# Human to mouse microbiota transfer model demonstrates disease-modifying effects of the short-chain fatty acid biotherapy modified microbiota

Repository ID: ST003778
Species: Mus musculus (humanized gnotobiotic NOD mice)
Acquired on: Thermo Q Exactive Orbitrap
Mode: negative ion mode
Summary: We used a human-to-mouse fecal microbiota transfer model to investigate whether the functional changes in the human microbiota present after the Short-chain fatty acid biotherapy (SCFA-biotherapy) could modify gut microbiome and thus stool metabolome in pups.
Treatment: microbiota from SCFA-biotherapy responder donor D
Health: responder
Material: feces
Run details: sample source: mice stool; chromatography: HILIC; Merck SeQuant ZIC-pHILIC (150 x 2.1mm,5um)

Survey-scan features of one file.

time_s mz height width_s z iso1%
1265 427.2305 5.0e5 24 1 24
1267 416.2036 3.5e5 13 1 23
1278 96.9696 5.6e5 6 - -
1278 330.1670 3.1e5 12 1 13
1280 161.0930 6.6e5 15 1 7
1281 432.1982 1.9e6 11 1 21
1281 342.1667 1.2e6 12 1 17
1286 244.1665 4.2e5 14 - -
1287 131.0824 5.0e5 13 1 5
1288 287.1361 4.4e5 18 1 12
1291 227.1148 4.2e5 17 - -
1296 96.9696 5.3e5 9 - -
1302 96.9602 6.0e5 9 - -
1303 116.9285 1.1e6 41 - -
1303 194.9056 3.6e5 39 - -
1327 183.1249 4.1e5 23 1 8
1328 172.9578 4.4e5 210 - -
1328 335.1579 4.1e5 15 1 15
1331 219.0661 5.7e5 16 1 7
1334 203.0886 3.1e5 16 1 17
1361 330.9798 5.1e5 11 1 9
1362 164.9862 3.4e5 13 - -
1408 131.0825 7.6e5 21 - -
1408 195.0861 4.2e5 23 - -
1409 183.1125 4.2e5 21 - -
1409 229.0617 3.5e5 22 1 7
1564 164.9393 3.6e5 288 - -
1565 134.9611 5.2e5 429 - -
1569 148.9617 4.3e5 370 - -
1575 190.9186 3.7e5 290 - -
1579 256.8903 3.8e5 285 - -
1615 156.9430 1.6e6 475 - -
1617 222.9148 5.9e5 290 - -
1624 146.9658 1.2e6 7 - -
1625 167.9315 6.2e5 7 - -
1628 293.1757 2.3e6 12 1 22
1628 96.9696 1.8e6 12 - -
1628 236.1052 7.5e5 9 1 14
1628 98.9667 6.3e5 10 - -
1629 235.9533 1.7e6 10 - -
1629 208.9344 1.2e6 7 - -
1629 313.9307 5.6e5 8 1 15
1629 98.0246 5.2e5 12 - -
1629 210.9312 4.6e5 8 - -
1629 113.0355 4.4e5 13 - -
1629 99.0199 3.7e5 10 - -
1629 157.1232 3.5e5 52 - -
1629 111.0198 3.5e5 12 - -
1629 232.9244 3.3e5 8 - -
1629 286.9117 3.1e5 7 - -
1630 256.9191 2.7e6 6 - -
1630 334.8964 1.0e6 6 1 15
1630 154.9472 6.1e5 8 - -
1630 166.9835 4.6e5 12 - -
1630 121.0293 4.0e5 18 - -
1630 125.0355 3.9e5 12 - -
1630 107.0249 3.3e5 11 - -
1631 172.9577 1.8e6 8 - -
1631 95.9800 1.6e6 10 - -
1631 258.9159 1.0e6 6 1 8
1631 254.8817 6.2e5 6 - -
1631 252.8839 6.1e5 6 - -
1632 96.9773 1.1e6 8 - -
1632 109.0405 8.9e5 15 - -
1632 122.0359 5.7e5 10 - -
1632 136.0515 5.5e5 17 - -
1632 276.9314 3.5e5 8 - -
1633 148.0514 3.4e5 15 - -
1636 198.9541 3.2e5 13 - -
1637 199.1701 2.0e6 43 - -
1637 106.0409 1.8e6 20 1 4
1637 162.3288 6.5e5 20 - -
1637 94.9926 4.3e5 10 - -
1640 94.9927 4.9e5 23 - -
1641 204.3334 8.6e5 14 - -
1641 214.9942 3.3e5 8 - -
1642 307.0040 3.4e5 17 2 29
1645 235.1211 2.2e6 20 - -
1645 276.1967 3.8e5 17 - -
1645 489.3026 1.2e6 43 1 25
1645 235.1700 9.9e5 20 1 14
1645 381.2027 6.0e5 18 - -
1645 533.2524 4.3e5 27 - -
1645 168.0499 3.3e5 30 - -
1646 292.1916 1.1e6 19 1 17
1646 250.1445 4.7e5 47 - -
1647 221.1545 2.2e6 23 1 15
1647 138.0195 3.4e5 34 - -
1648 487.3051 3.1e6 50 1 29
1648 228.2047 1.6e6 41 - -
1648 495.3227 4.9e5 19 - -
1648 253.5113 4.5e5 17 - -
1648 233.1544 4.3e5 21 - -
1648 107.0362 3.2e5 5 - -
1649 713.4728 3.9e5 65 - -
1649 236.1254 3.1e5 24 - -
1650 103.0399 3.3e5 61 - -
1650 96.9598 3.2e5 42 - -
1651 253.0098 1.9e6 20 - -
1651 237.1240 7.4e5 39 - -
1652 220.1466 5.8e5 22 - -
1652 288.1562 4.4e5 20 - -
1653 205.1595 1.2e6 21 - -
1654 473.3104 6.4e5 66 1 34
1654 159.0844 3.2e5 17 - -
1655 265.1475 7.0e5 39 - -
1657 741.5003 9.9e5 78 - -
1657 761.4767 4.4e5 69 - -
1663 106.0409 8.6e5 4 - -
1672 699.4775 3.1e5 63 - -
1680 535.2882 1.5e6 54 1 29
1682 334.8958 3.6e5 26 - -
1687 106.0409 1.3e6 4 - -
1687 400.8670 3.1e5 22 - -
1687 109.0405 3.1e5 4 - -
1697 243.9968 3.4e5 19 - -
1701 176.9861 4.6e5 6 2 14
1701 531.2546 3.9e5 29 1 25
1702 162.3288 7.1e5 20 3 21
1702 288.1563 3.7e5 32 - -
1704 106.0409 1.8e6 6 1 5
1704 204.3333 5.6e5 25 3 33
1704 107.0361 3.2e5 6 - -
1705 253.0098 1.7e6 26 2 29
1705 109.0405 3.3e5 6 - -
1717 106.0409 1.2e6 5 - -
1720 150.0017 1.4e6 19 1 6
1723 167.9315 3.1e5 70 - -
1744 146.9658 1.6e6 81 - -
1745 106.0409 1.2e6 16 1 6
1802 106.0409 8.5e5 17 1 6
1857 106.0409 1.3e6 8 1 6
1914 107.0362 3.2e5 4 - -
